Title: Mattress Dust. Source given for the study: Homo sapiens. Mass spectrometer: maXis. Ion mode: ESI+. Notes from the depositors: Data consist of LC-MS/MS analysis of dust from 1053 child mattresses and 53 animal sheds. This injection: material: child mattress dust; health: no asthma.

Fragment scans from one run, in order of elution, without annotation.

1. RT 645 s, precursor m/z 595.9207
124.0831, 0.448;
133.0871, 1.000;
166.0910, 0.663;
177.1137, 0.950

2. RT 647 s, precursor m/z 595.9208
133.0879, 0.530;
144.0762, 0.748;
166.0902, 0.594;
177.1128, 1.000;
178.1169, 0.466;
188.1015, 0.459

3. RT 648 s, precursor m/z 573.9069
133.0867, 0.551;
144.0757, 0.285;
166.0912, 0.373;
177.1127, 0.437;
377.2153, 0.257;
569.3156, 0.187;
571.4187, 1.000

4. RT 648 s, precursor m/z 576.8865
177.1105, 0.112;
188.1071, 0.074;
321.3297, 0.062;
333.1884, 0.062;
574.5632, 0.144;
576.8848, 1.000

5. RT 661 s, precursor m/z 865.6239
133.0855, 0.025;
865.6234, 1.000

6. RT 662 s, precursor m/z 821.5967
821.5946, 1.000

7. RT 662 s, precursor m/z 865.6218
865.6236, 1.000

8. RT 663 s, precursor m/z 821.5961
821.5961, 1.000

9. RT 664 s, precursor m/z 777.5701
775.5500, 0.021;
777.5682, 1.000

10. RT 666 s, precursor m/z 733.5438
177.1145, 0.015;
184.0741, 0.023;
595.4754, 0.017;
731.5230, 0.035;
733.5427, 1.000

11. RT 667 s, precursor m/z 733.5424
177.1126, 0.008;
184.0735, 0.014;
595.4724, 0.009;
731.5315, 0.021;
733.5415, 1.000

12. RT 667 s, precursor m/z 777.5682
775.5519, 0.033;
777.5657, 1.000

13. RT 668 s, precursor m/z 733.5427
184.0719, 0.020;
731.5164, 0.025;
733.5418, 1.000

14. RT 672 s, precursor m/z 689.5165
687.4998, 0.045;
689.5171, 1.000

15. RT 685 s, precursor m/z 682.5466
311.2952, 1.000;
312.3003, 0.263;
680.5106, 0.137;
682.5460, 0.110

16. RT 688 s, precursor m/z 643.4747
312.3024, 0.052;
313.2936, 0.045;
641.4537, 0.074;
643.4742, 1.000

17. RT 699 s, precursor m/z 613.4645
307.3122, 0.145;
308.2928, 0.060;
613.4644, 1.000

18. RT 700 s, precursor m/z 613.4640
307.3083, 0.166;
308.2982, 0.133;
613.4662, 1.000

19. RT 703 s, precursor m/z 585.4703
583.4549, 0.057;
585.4694, 1.000

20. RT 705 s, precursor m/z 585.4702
326.3063, 0.017;
585.4692, 1.000

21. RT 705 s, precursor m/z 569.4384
264.2657, 0.039;
569.4394, 1.000

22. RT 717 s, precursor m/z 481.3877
480.5442, 0.065;
481.3866, 1.000

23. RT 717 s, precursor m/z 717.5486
255.2315, 0.032;
283.2635, 0.103;
714.5198, 0.132;
715.5180, 0.054;
717.5474, 1.000

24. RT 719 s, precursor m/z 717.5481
283.2637, 0.088;
714.5184, 0.129;
715.5200, 0.097;
717.5477, 1.000

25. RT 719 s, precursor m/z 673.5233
283.2652, 0.054;
671.4929, 0.041;
673.5221, 1.000

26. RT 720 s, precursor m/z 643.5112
283.2698, 0.053;
641.4948, 0.148;
643.5134, 1.000

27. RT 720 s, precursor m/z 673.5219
283.2627, 0.026;
670.4933, 0.025;
671.4998, 0.032;
673.5222, 1.000

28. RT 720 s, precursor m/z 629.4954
308.2962, 0.018;
321.3252, 0.056;
627.4717, 0.059;
629.4954, 1.000

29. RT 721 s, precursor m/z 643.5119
641.4983, 0.121;
643.5112, 1.000

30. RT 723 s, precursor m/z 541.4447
539.4300, 0.010;
541.4445, 1.000
